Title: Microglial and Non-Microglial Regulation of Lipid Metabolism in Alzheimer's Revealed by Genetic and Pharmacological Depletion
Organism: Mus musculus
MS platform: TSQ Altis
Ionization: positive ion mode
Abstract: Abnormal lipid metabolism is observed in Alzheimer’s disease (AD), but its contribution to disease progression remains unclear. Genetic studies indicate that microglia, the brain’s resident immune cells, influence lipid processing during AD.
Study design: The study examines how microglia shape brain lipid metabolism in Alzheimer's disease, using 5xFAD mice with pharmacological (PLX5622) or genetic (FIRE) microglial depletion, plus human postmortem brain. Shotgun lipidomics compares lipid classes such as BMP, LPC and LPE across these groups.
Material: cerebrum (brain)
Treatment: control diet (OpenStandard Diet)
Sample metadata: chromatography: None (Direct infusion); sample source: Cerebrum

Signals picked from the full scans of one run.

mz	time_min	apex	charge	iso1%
993.2	6.41	7.7e4	-	-
962.0	6.41	6.1e4	-	-
779.0	6.43	2.2e5	-	-
649.4	6.43	1.2e5	-	-
676.2	6.43	1.1e5	-	-
616.7	6.43	1.0e5	-	-
671.7	6.43	9.8e4	-	-
931.0	6.43	7.6e4	-	-
718.1	6.44	2.2e5	1	53
712.0	6.44	1.3e5	-	-
629.9	6.44	1.0e5	-	-
975.3	6.44	7.3e4	-	-
925.8	6.44	5.7e4	-	-
711.4	6.45	1.2e5	-	-
661.1	6.45	7.5e4	-	-
642.6	6.45	7.1e4	-	-
984.7	6.45	5.5e4	-	-
901.5	6.47	1.6e5	-	-
898.3	6.47	1.3e5	-	-
845.3	6.47	1.2e5	1	75
677.8	6.47	1.2e5	-	-
823.9	6.47	9.1e4	-	-
913.3	6.47	7.1e4	-	-
936.2	6.47	6.4e4	-	-
624.1	6.47	5.9e4	-	-
780.9	6.48	2.2e5	-	-
962.8	6.48	9.7e4	-	-
623.3	6.48	9.0e4	-	-
743.4	6.48	8.6e4	-	-
616.0	6.48	8.3e4	-	-
656.7	6.48	8.0e4	-	-
906.5	6.48	7.9e4	-	-
862.2	6.48	7.8e4	-	-
921.9	6.48	7.6e4	-	-
636.5	6.48	7.4e4	-	-
859.3	6.48	6.5e4	-	-
969.2	6.48	6.1e4	-	-
958.4	6.48	4.7e4	-	-
993.6	6.48	4.4e4	-	-
721.1	6.49	1.7e5	-	-
737.8	6.49	1.7e5	-	-
721.6	6.49	1.1e5	-	-
633.2	6.49	9.6e4	-	-
604.0	6.49	7.0e4	-	-
885.9	6.49	6.9e4	-	-
614.5	6.49	6.7e4	-	-
628.4	6.49	5.8e4	-	-
918.2	6.49	5.6e4	-	-
622.6	6.49	4.9e4	-	-
867.0	6.51	1.0e5	-	-
657.3	6.51	8.9e4	-	-
641.1	6.51	8.8e4	-	-
676.6	6.51	8.6e4	-	-
720.2	6.51	6.7e4	-	-
891.0	6.51	6.1e4	-	-
678.4	6.52	1.4e5	-	-
852.9	6.52	1.0e5	-	-
733.0	6.52	9.2e4	-	-
635.7	6.52	8.9e4	-	-
972.9	6.52	6.8e4	-	-
864.0	6.52	6.7e4	-	-
959.0	6.52	5.5e4	-	-
996.4	6.52	5.4e4	-	-
828.5	6.53	1.3e5	-	-
650.1	6.53	1.3e5	-	-
650.8	6.53	1.3e5	-	-
888.0	6.53	1.0e5	-	-
672.7	6.53	9.2e4	-	-
654.9	6.53	7.4e4	-	-
865.2	6.53	7.1e4	-	-
992.8	6.53	5.7e4	-	-
937.3	6.53	5.4e4	-	-
965.2	6.53	4.7e4	-	-
607.1	6.55	2.2e5	-	-
608.3	6.55	1.8e5	-	-
843.6	6.55	1.4e5	-	-
719.6	6.55	8.1e4	-	-
617.2	6.55	7.4e4	-	-
851.0	6.55	7.2e4	-	-
612.4	6.55	6.4e4	-	-
939.0	6.55	5.7e4	-	-
945.0	6.55	4.1e4	-	-
967.5	6.55	3.0e4	-	-
805.0	6.56	2.3e5	-	-
619.0	6.56	1.9e5	-	-
620.1	6.56	1.9e5	-	-
621.0	6.56	1.8e5	-	-
982.0	6.56	1.2e5	-	-
676.2	6.56	5.6e4	-	-
847.4	6.57	2.2e5	-	-
847.8	6.57	2.0e5	-	-
940.7	6.57	1.6e5	-	-
731.3	6.57	1.0e5	-	-
892.5	6.57	7.2e4	-	-
942.2	6.57	6.8e4	-	-
878.0	6.57	6.0e4	-	-
704.8	6.59	1.4e5	-	-
925.3	6.59	8.6e4	1	85
704.0	6.59	7.8e4	-	-
961.6	6.60	9.1e4	-	-
